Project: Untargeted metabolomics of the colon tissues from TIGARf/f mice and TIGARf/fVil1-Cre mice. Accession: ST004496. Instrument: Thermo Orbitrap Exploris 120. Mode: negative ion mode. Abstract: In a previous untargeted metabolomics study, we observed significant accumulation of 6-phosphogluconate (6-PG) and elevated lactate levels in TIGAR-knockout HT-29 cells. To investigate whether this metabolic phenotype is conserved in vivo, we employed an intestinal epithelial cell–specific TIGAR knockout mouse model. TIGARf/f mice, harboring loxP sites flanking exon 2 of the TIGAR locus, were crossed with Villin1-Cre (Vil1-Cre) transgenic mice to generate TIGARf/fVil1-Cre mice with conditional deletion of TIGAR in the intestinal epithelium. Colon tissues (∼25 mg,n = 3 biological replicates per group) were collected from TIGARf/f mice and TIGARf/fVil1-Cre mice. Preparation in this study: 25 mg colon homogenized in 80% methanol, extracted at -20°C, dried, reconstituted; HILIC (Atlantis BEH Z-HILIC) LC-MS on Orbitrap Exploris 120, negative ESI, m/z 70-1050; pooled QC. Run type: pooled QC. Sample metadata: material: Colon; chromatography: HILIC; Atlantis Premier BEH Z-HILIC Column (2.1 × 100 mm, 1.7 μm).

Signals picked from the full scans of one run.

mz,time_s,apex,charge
683.1010,137,2.7e4,-
126.9051,138,3.3e5,-
487.9774,138,3.1e4,-
203.0231,138,4.9e5,-
74.0248,138,3.5e5,-
127.0013,138,5.9e4,-
176.9810,138,3.8e4,-
593.9419,138,2.3e4,-
530.0399,138,2.3e4,-
162.9399,139,1.3e5,-
184.0102,139,1.1e5,-
478.9853,139,3.0e4,-
116.9286,139,2.3e5,-
98.9491,139,1.3e5,-
114.9196,139,3.7e4,-
224.0234,139,2.6e4,-
83.0251,139,4.9e5,-
126.9051,139,3.7e5,-
114.0561,139,1.8e5,-
156.9909,139,1.0e5,-
114.9363,139,7.5e4,-
282.9757,140,2.3e4,-
465.0062,140,2.2e4,-
74.0248,140,3.3e5,-
119.9470,140,2.2e5,-
116.9725,140,1.3e5,-
181.9951,140,3.0e4,-
134.0473,141,4.2e5,-
284.0324,141,2.7e4,-
717.0053,141,2.2e4,-
183.0047,141,8.6e4,-
186.0077,141,3.2e4,-
444.9844,141,2.3e4,-
116.9286,142,2.0e5,-
204.0000,142,1.3e5,-
628.9831,142,2.7e4,-
83.0251,142,4.6e5,-
192.9586,142,3.7e4,-
480.9846,142,2.6e4,-
250.9760,142,2.3e4,-
112.9225,142,9.2e4,-
116.0717,143,1.6e5,-
85.0043,143,4.1e5,-
329.2487,143,2.6e4,-
184.0102,144,1.3e5,-
133.0269,144,2.5e4,-
114.9363,144,4.8e4,-
602.9601,144,2.4e4,-
85.0043,144,3.4e5,1
144.0316,144,2.6e4,-
119.9470,145,2.7e5,-
117.0194,145,2.7e4,-
117.0207,145,3.0e4,-
138.0197,145,2.3e4,-
184.0102,145,1.1e5,-
234.9811,146,2.8e4,-
134.0473,146,4.4e5,-
74.0248,146,3.2e5,-
120.0316,146,1.8e5,-
98.9491,147,1.2e5,-
210.1581,147,2.4e4,-
85.0043,147,3.8e5,-
114.0561,147,1.9e5,-
109.0156,148,2.7e4,-
425.9645,148,2.8e4,-
112.0153,148,2.3e4,-
130.0874,148,2.1e5,-
520.9572,148,2.8e4,-
123.9021,148,1.2e5,-
135.0313,148,8.5e4,-
180.9235,149,2.4e4,-
134.0473,149,4.2e5,-
73.0295,149,1.2e5,-
130.0874,149,2.2e5,-
203.0231,150,5.0e5,-
174.9925,150,7.6e4,-
116.9286,150,2.4e5,-
379.0033,150,2.4e4,-
122.0247,150,2.3e4,-
284.0326,150,3.5e4,-
751.9276,150,2.4e4,-
184.0101,151,9.9e4,-
128.0354,151,5.1e5,-
74.0247,151,3.0e5,-
116.9286,151,2.4e5,-
134.0472,151,4.2e5,-
277.2173,151,2.7e4,-
291.0075,151,2.5e4,-
114.0561,152,1.7e5,1
120.0316,152,1.8e5,-
131.0907,152,2.4e4,-
142.9250,152,2.3e4,-
441.0175,152,3.0e4,-
688.9438,152,2.5e4,-
126.9051,153,3.1e5,-
119.9470,153,3.1e5,-
74.0248,153,3.1e5,-
250.9761,153,2.3e4,-
116.9286,153,2.3e5,-
134.0473,153,4.6e5,-
284.0324,153,2.9e4,-
155.9470,153,2.5e4,-
184.0102,154,1.1e5,-
111.0200,154,1.8e5,-
498.9754,154,2.4e4,-
135.0313,154,8.6e4,-
346.0111,154,2.3e4,-
116.0717,154,1.6e5,-
320.9712,154,2.6e4,-
145.0983,155,5.2e4,-
146.9696,155,3.5e4,-
383.9830,155,2.5e4,-
642.9906,155,2.4e4,-
74.0248,155,3.2e5,-
119.0170,155,9.7e4,-
224.0234,155,2.3e4,-
146.9702,155,2.5e4,-
213.1496,155,2.4e4,-
201.0320,155,2.4e4,-
85.0044,156,3.0e5,-
116.9286,156,2.4e5,-
162.9399,156,1.4e5,-
131.0714,156,2.8e4,-
480.9847,156,2.4e4,-
126.9050,156,2.8e5,-
74.0248,156,3.1e5,-
120.0316,156,1.7e5,-
226.8013,156,2.6e4,-
179.0561,156,3.8e5,-
327.2330,157,4.6e4,-
126.9051,157,2.9e5,-
144.0316,157,2.5e4,-
116.9725,157,2.0e5,-
201.0194,157,2.5e4,-
830.9565,157,2.3e4,-
184.0102,157,1.5e5,-
141.0190,157,7.3e4,-
93.0094,157,3.3e4,-
218.9583,157,2.3e4,-
134.0473,158,4.9e5,-
98.9491,158,1.3e5,-
130.0874,158,1.9e5,-
134.8947,158,1.0e5,-
146.9620,158,2.7e4,-
254.2207,158,2.7e4,-
284.0324,159,2.8e4,-
173.1184,159,2.6e4,-
267.0929,159,2.4e4,-
142.0203,159,1.9e5,-
135.0313,159,8.5e4,-
149.0469,159,7.4e4,-
814.9824,159,2.8e4,-
116.9286,160,2.6e5,-
342.9839,160,2.6e4,-
201.0192,160,2.4e4,-
152.0023,160,2.4e4,-
271.2279,160,2.4e4,-
235.9792,160,2.8e4,-
136.8632,160,2.4e4,-
93.0207,160,1.1e5,-
80.0016,160,2.3e4,-
121.0156,161,2.8e4,-
130.0874,161,1.9e5,-
135.0313,161,7.9e4,-
111.0200,161,1.9e5,-
161.0455,161,7.6e4,-
126.9051,161,3.1e5,-
114.9362,161,5.1e4,-
651.9813,161,2.4e4,-
116.9286,162,2.3e5,-
127.8974,162,2.4e4,-
364.9782,162,2.4e4,-
316.9789,162,2.6e4,-
260.9813,162,2.3e4,-
683.1009,163,2.5e4,-
87.0452,163,2.6e4,-
642.9907,163,2.4e4,-
162.9399,163,1.2e5,-
151.0262,163,3.1e4,-
119.9470,164,3.4e5,-
134.0473,164,4.8e5,-
126.9051,164,3.5e5,-
116.9286,164,2.6e5,-
116.9728,164,1.6e5,-
121.9441,164,1.2e5,-
135.0313,164,9.3e4,-
148.0438,164,2.3e4,-
111.0200,164,1.7e5,-
298.1297,164,2.6e4,-
85.0043,164,4.4e5,-
184.0102,164,1.0e5,-
478.9851,164,2.4e4,-
114.0561,165,2.0e5,-
162.9399,165,1.3e5,-
452.9836,165,2.6e4,-
116.9725,165,2.1e5,-
438.9648,165,2.8e4,-
653.9508,165,2.5e4,-
85.0044,165,3.5e5,-
116.9286,165,2.6e5,-
